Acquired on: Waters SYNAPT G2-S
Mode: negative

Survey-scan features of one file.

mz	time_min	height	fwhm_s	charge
485.220	6.99	4.5e4	5	1
496.272	6.99	1.6e4	5	1
437.214	7.00	7.9e4	6	1
505.201	7.00	1.2e4	7	1
423.274	7.00	9.4e3	8	1
573.189	7.00	5.5e3	6	-
369.227	7.02	3.5e5	4	1
541.277	7.02	9.9e3	4	1
517.315	7.02	8.8e3	5	1
569.332	7.02	7.6e3	3	1
329.173	7.02	4.3e3	4	-
149.061	7.04	2.5e4	4	1
217.048	7.04	1.9e4	4	1
203.065	7.04	1.2e4	5	1
162.026	7.04	9.1e3	5	1
279.018	7.04	4.4e3	4	-
171.103	7.06	4.5e3	4	-
731.383	7.07	1.9e4	4	1
273.075	7.07	4.9e3	6	-
271.061	7.09	4.1e5	4	1
165.019	7.09	1.0e4	4	-
487.236	7.11	1.6e6	4	1
509.218	7.11	2.2e5	4	1
997.459	7.11	2.7e4	4	1
577.205	7.11	2.6e4	4	1
645.192	7.11	1.3e4	4	1
1019.440	7.11	9.7e3	4	1
713.179	7.11	6.7e3	6	1
561.309	7.11	4.4e3	10	-
165.979	7.12	1.1e5	6	1
569.332	7.14	1.7e4	4	1
383.062	7.14	8.6e3	5	1
487.305	7.17	1.7e4	6	1
279.122	7.17	5.6e3	5	1
407.279	7.17	5.2e3	5	1
555.292	7.17	5.0e3	4	1
503.337	7.17	4.5e3	5	1
464.301	7.19	4.7e3	5	1
269.045	7.20	6.0e5	4	1
519.331	7.22	9.0e3	4	1
267.030	7.22	8.2e3	4	1
517.316	7.22	8.2e3	4	1
369.228	7.22	6.8e3	7	1
587.318	7.22	4.9e3	4	-
501.321	7.26	6.9e3	5	1
329.066	7.27	2.0e4	4	1
241.087	7.27	1.0e4	4	-
365.233	7.29	1.2e4	4	-
498.288	7.31	8.5e4	5	1
566.275	7.31	9.5e3	6	1
299.056	7.31	9.1e3	5	1
215.129	7.32	1.5e4	4	-
237.111	7.32	1.1e4	4	-
345.228	7.35	1.5e4	4	-
471.241	7.35	7.7e3	5	1
367.210	7.35	7.5e3	4	-
375.184	7.35	4.9e3	6	1
517.316	7.39	1.8e4	4	1
585.303	7.39	9.2e3	6	1
487.305	7.40	8.9e3	5	-
297.113	7.42	1.5e5	4	1
498.288	7.42	6.0e4	4	1
503.337	7.42	3.2e4	4	1
571.324	7.42	1.3e4	4	1
319.095	7.42	6.2e3	4	-
369.227	7.44	8.0e3	4	1
423.274	7.46	1.6e4	3	1
331.248	7.46	1.5e4	4	-
531.298	7.46	7.3e3	7	1
491.261	7.46	6.6e3	4	1
399.236	7.46	4.3e3	4	-
501.321	7.47	2.3e4	4	1
569.308	7.47	7.7e3	4	1
685.360	7.47	6.3e3	4	1
242.176	7.47	4.3e3	3	-
405.264	7.49	1.2e4	5	1
295.609	7.49	7.2e3	12	2
313.119	7.49	4.9e3	5	-
397.259	7.49	4.9e3	5	-
407.279	7.51	4.6e4	7	1
285.126	7.51	1.3e4	6	1
257.082	7.51	6.7e3	5	-
475.267	7.54	1.8e4	7	1
485.290	7.54	6.2e3	5	1
453.285	7.54	4.6e3	5	-
543.254	7.54	4.3e3	7	-
499.305	7.55	5.5e3	9	1
501.321	7.60	7.8e4	4	1
487.305	7.60	4.4e4	5	1
569.308	7.60	3.0e4	4	1
329.233	7.60	2.0e4	6	1
555.292	7.60	9.5e3	4	1
397.220	7.60	5.1e3	5	1
353.233	7.62	3.0e4	4	1
421.220	7.62	6.5e3	4	-
611.241	7.64	1.0e4	18	1
257.082	7.64	1.0e4	4	-
473.326	7.64	8.8e3	5	1
544.257	7.64	6.4e3	14	1
407.280	7.66	2.3e6	4	1
837.547	7.66	4.2e5	4	1
815.565	7.66	3.0e5	3	1
475.267	7.66	2.3e5	7	1
453.285	7.66	1.4e5	4	1
905.534	7.66	2.1e4	4	1
515.300	7.66	1.9e4	4	1
465.238	7.66	1.7e4	4	1
275.026	7.66	7.7e3	4	-
464.301	7.66	7.4e3	4	1
492.257	7.66	6.2e3	4	1
973.521	7.66	5.7e3	6	1
503.266	7.66	5.2e3	10	1
447.134	7.66	4.9e3	4	-
229.144	7.67	4.0e4	3	1
251.127	7.67	1.6e4	5	1
405.264	7.67	1.2e4	9	-
681.394	7.67	6.9e3	3	-
537.237	7.67	4.2e3	11	1
471.241	7.69	4.1e4	5	1
767.455	7.69	1.1e4	4	1
493.223	7.69	1.0e4	5	1
503.336	7.69	5.5e3	5	1
269.139	7.72	4.2e3	5	-
315.196	7.74	2.5e4	5	1
545.314	7.74	2.5e4	5	1
333.207	7.74	2.2e4	5	-
419.204	7.74	2.2e4	5	1
781.484	7.74	1.7e4	5	1
351.217	7.74	1.3e4	5	1
271.207	7.74	1.2e4	5	-
543.254	7.75	2.4e4	11	-
679.228	7.75	4.5e3	19	1
317.212	7.77	6.5e3	3	-
296.616	7.79	1.2e5	14	2
616.221	7.79	1.5e4	14	1
489.321	7.79	5.8e3	4	1
485.290	7.82	1.4e4	4	1
283.110	7.82	7.8e3	5	1
443.170	7.82	5.8e3	4	1
473.251	7.84	2.3e4	6	1
407.280	7.86	2.1e6	5	1
837.546	7.86	3.6e5	5	1
815.565	7.86	3.1e5	5	1
405.264	7.86	3.0e5	5	1
475.267	7.86	2.0e5	5	1
453.285	7.86	1.5e5	5	1
835.531	7.86	5.8e4	5	1
905.533	7.86	1.7e4	5	1
465.238	7.86	1.4e4	5	1
813.550	7.86	1.3e4	5	-
492.256	7.86	6.9e3	3	1
353.232	7.86	5.5e3	5	1
503.266	7.86	4.5e3	5	1
487.340	7.90	4.7e3	5	-
471.310	7.92	1.0e5	5	1
539.297	7.92	2.7e4	5	1
485.326	7.92	1.1e4	5	1
499.305	7.92	6.1e3	5	-
607.285	7.92	4.2e3	7	-
315.136	7.94	1.7e4	6	1
591.317	7.94	8.2e3	7	1
501.321	7.97	3.2e4	4	1
503.335	7.97	1.4e4	4	1
487.305	7.97	1.1e4	12	1
569.307	7.97	7.0e3	4	1
571.323	7.97	6.7e3	4	1
405.264	7.99	3.1e5	3	1
473.251	7.99	7.2e4	5	1
451.269	7.99	1.8e4	5	1
541.237	7.99	1.2e4	5	1
833.514	7.99	8.2e3	3	-
609.225	7.99	5.9e3	5	1
485.290	7.99	5.1e3	7	1
293.179	8.02	1.5e4	5	1
941.507	8.02	1.1e4	3	-
499.305	8.02	8.4e3	4	1
267.114	8.02	7.9e3	4	-
407.279	8.04	1.0e5	5	1
475.266	8.04	3.5e4	4	1
453.284	8.04	1.9e4	4	1
543.253	8.04	5.9e3	5	1
473.326	8.06	5.4e4	5	1
269.131	8.06	3.0e4	11	1
541.313	8.06	1.1e4	5	1
515.300	8.08	1.7e4	6	1
501.320	8.10	3.6e4	7	1
569.307	8.10	8.4e3	8	1
651.409	8.14	2.1e4	4	1
391.284	8.15	2.0e4	4	1
459.271	8.15	6.6e3	4	-
405.264	8.17	3.4e5	4	1
473.251	8.17	1.0e5	4	1
451.268	8.17	9.7e4	4	1
811.533	8.17	1.9e4	4	1
833.513	8.17	1.5e4	4	-
541.238	8.17	1.3e4	4	1
609.224	8.17	6.0e3	4	1
463.223	8.17	4.6e3	4	-
911.496	8.17	4.5e3	4	-
517.315	8.19	3.9e4	4	1
795.450	8.19	1.5e4	4	1
395.310	8.19	8.6e3	3	-
585.303	8.19	5.9e3	6	1
251.132	8.19	4.6e3	5	-
285.076	8.20	1.0e4	4	-
209.155	8.22	5.7e4	5	-
471.310	8.22	3.7e4	5	1
529.276	8.22	1.0e4	3	-
539.298	8.22	6.1e3	5	-
485.289	8.24	9.2e3	6	1
765.439	8.27	6.6e3	4	-
617.271	8.27	6.3e3	5	-
411.304	8.28	1.3e6	5	1
407.279	8.28	9.9e5	5	1
479.291	8.28	7.7e4	6	-
475.266	8.28	5.0e4	8	1
837.545	8.28	4.3e4	5	-
815.563	8.28	2.1e4	6	1
547.278	8.28	8.4e3	6	1
909.555	8.28	7.9e3	5	1
547.195	8.28	6.5e3	5	1
839.552	8.28	6.5e3	6	-
499.305	8.28	5.5e3	6	1
453.284	8.28	4.4e3	5	1
543.253	8.30	7.8e3	11	1
501.320	8.34	2.5e4	4	1
293.086	8.34	1.8e4	4	1
569.307	8.34	8.8e3	4	1
261.114	8.34	4.2e3	4	-
395.309	8.37	1.2e6	4	1
463.296	8.37	1.1e5	4	1
441.315	8.37	7.5e4	4	1
809.582	8.37	3.2e4	3	-
487.341	8.37	1.5e4	3	1
535.226	8.37	1.1e4	4	-
531.284	8.37	9.9e3	5	-
617.270	8.37	8.1e3	4	1
453.267	8.37	7.0e3	3	-
498.261	8.37	5.6e3	13	1
877.569	8.37	4.3e3	5	-
599.271	8.37	4.2e3	5	-
391.284	8.39	2.5e5	4	1
459.271	8.39	2.7e4	4	1
437.290	8.39	1.2e4	4	-
471.310	8.40	3.6e4	5	1
441.336	8.40	1.8e4	4	-
539.297	8.40	5.3e3	6	1
485.326	8.42	9.1e4	5	1
553.312	8.42	1.8e4	5	1
315.196	8.42	9.2e3	7	-
333.206	8.42	8.2e3	5	1
401.193	8.42	5.3e3	6	-
271.207	8.42	4.3e3	4	-
339.123	8.45	2.5e4	5	-
267.113	8.47	9.0e3	6	-
501.318	8.47	8.3e3	5	1
499.305	8.48	3.3e4	8	1
389.268	8.52	1.6e4	4	1
457.256	8.52	4.2e3	5	-
265.147	8.54	1.8e5	6	1
333.134	8.54	4.5e3	6	1
595.286	8.55	1.7e4	4	1
257.175	8.55	5.8e3	4	-
619.286	8.57	9.7e4	4	1
471.310	8.59	1.0e5	5	1
539.297	8.59	1.4e4	5	1
483.309	8.59	4.4e3	4	-
297.152	8.63	4.2e4	11	1
391.284	8.65	7.0e4	5	1
459.271	8.65	9.0e3	6	1
487.341	8.65	6.2e3	5	-
374.244	8.67	3.7e4	4	-
471.347	8.67	1.7e4	3	-
473.326	8.67	6.5e3	4	1
395.309	8.67	6.3e3	4	-
469.294	8.67	5.1e3	4	-
643.286	8.67	4.3e3	6	1
619.287	8.68	1.0e5	4	1
321.210	8.68	1.4e4	5	1
595.287	8.68	1.3e4	5	1
389.269	8.70	2.3e4	4	1
485.289	8.70	1.0e4	4	1
485.326	8.70	7.8e3	4	-
457.256	8.70	6.1e3	4	-
116.929	8.72	1.3e4	86	-
499.305	8.72	5.7e3	5	-
571.287	8.77	1.3e4	6	-
498.261	8.77	6.9e3	10	-
333.207	8.77	4.9e3	5	-
309.174	8.79	1.9e4	6	1
621.302	8.79	1.1e4	6	-
485.326	8.83	1.6e4	6	1
345.171	8.85	9.9e3	14	1
577.356	8.85	5.8e3	11	1
725.349	8.85	5.0e3	11	1
434.235	8.85	4.4e3	5	-
279.163	8.87	9.2e3	9	1
386.236	8.87	8.8e3	5	1
555.271	8.88	6.3e4	4	1
483.310	8.88	2.7e4	4	1
410.236	8.88	7.5e3	4	1
551.297	8.88	4.6e3	4	1
353.200	8.90	1.4e4	6	1
507.271	8.92	2.0e4	5	1
531.271	8.92	5.8e3	4	1
571.287	8.94	1.2e5	6	1
524.277	8.94	3.0e4	10	1
275.168	8.94	1.9e4	14	1
389.269	8.94	9.1e3	6	1
645.324	8.94	5.8e3	6	1
277.184	8.95	5.3e5	14	1
311.168	8.95	1.8e5	7	1
457.331	8.95	3.5e4	4	-
597.303	8.95	1.3e4	6	-
778.559	8.95	7.3e3	190	-
313.238	8.95	7.3e3	5	-
669.323	8.95	6.8e3	11	1
520.267	8.95	6.2e3	5	-
791.539	8.95	5.3e3	41	1
471.310	8.97	3.0e4	5	1
397.225	8.97	1.2e4	5	1
544.266	8.97	9.8e3	6	1
528.271	8.97	5.0e3	6	1
498.261	9.00	1.7e4	7	1
830.587	9.03	1.1e4	51	1
441.252	9.03	6.0e3	4	-
568.266	9.05	2.0e4	5	1
557.287	9.05	4.7e3	5	1
483.272	9.07	2.2e4	5	1
804.572	9.07	1.3e4	180	1
695.339	9.07	4.3e3	19	1
469.295	9.08	2.3e4	4	1
544.266	9.08	9.8e3	5	1
827.414	9.08	5.9e3	21	1
520.266	9.08	5.6e3	5	1
500.277	9.10	4.5e4	17	1
362.236	9.10	2.4e4	5	1
597.303	9.10	2.0e4	6	1
485.326	9.10	8.0e3	4	-
455.315	9.10	5.9e3	3	-
395.310	9.14	6.5e5	4	1
463.297	9.14	2.8e4	5	1
843.411	9.14	1.2e4	20	1
492.345	9.14	5.3e3	33	-
421.225	9.15	1.4e5	6	1
825.401	9.15	1.6e4	22	1
498.261	9.18	7.9e4	4	1
598.186	9.18	7.0e3	4	-
841.396	9.18	5.4e3	22	-
483.272	9.20	1.2e5	6	1
471.311	9.20	7.2e3	5	-
293.179	9.22	3.9e4	7	1
279.195	9.22	1.6e4	3	-
771.389	9.22	9.8e3	32	1
570.282	9.25	5.3e3	5	-
865.432	9.25	4.7e3	33	1
395.309	9.27	9.4e5	4	1
394.303	9.27	1.9e4	3	-
463.296	9.27	1.7e4	4	-
388.252	9.27	9.2e3	6	1
391.285	9.28	5.3e5	4	1
291.200	9.28	2.4e5	15	1
389.268	9.28	9.5e3	4	-
459.271	9.28	9.0e3	4	1
498.261	9.30	7.4e4	4	1
512.298	9.30	8.1e3	4	-
452.277	9.30	7.8e3	4	-
598.186	9.30	6.5e3	6	-
585.303	9.30	4.4e3	8	-
325.184	9.32	1.0e5	10	1
450.262	9.32	9.3e3	5	-
509.287	9.34	2.0e4	6	1
586.311	9.34	6.7e3	5	-
713.349	9.36	1.7e4	20	1
685.353	9.36	1.0e4	22	-
538.313	9.36	6.1e3	4	-
769.375	9.38	1.8e4	24	1
809.402	9.38	9.1e3	32	1
739.365	9.38	7.7e3	31	1
469.295	9.38	4.5e3	3	-
753.380	9.40	1.2e5	16	1
524.277	9.40	3.6e4	7	-
624.202	9.40	4.3e3	8	-
701.350	9.42	1.7e4	23	1
496.267	9.42	6.9e3	6	1
337.205	9.43	7.9e3	6	1
683.339	9.45	2.8e4	19	1
522.283	9.47	3.3e4	6	1
450.262	9.48	1.9e4	4	1
408.251	9.48	6.3e3	4	-
697.355	9.52	1.6e5	16	1
538.314	9.52	2.0e4	5	1
715.364	9.52	1.7e4	25	1
807.391	9.55	3.6e4	22	1
381.231	9.55	6.0e3	5	-
709.354	9.55	5.2e3	17	1
438.262	9.55	4.9e3	6	-
524.277	9.56	2.0e5	5	1
751.364	9.56	3.1e4	21	1
624.201	9.56	2.5e4	5	1
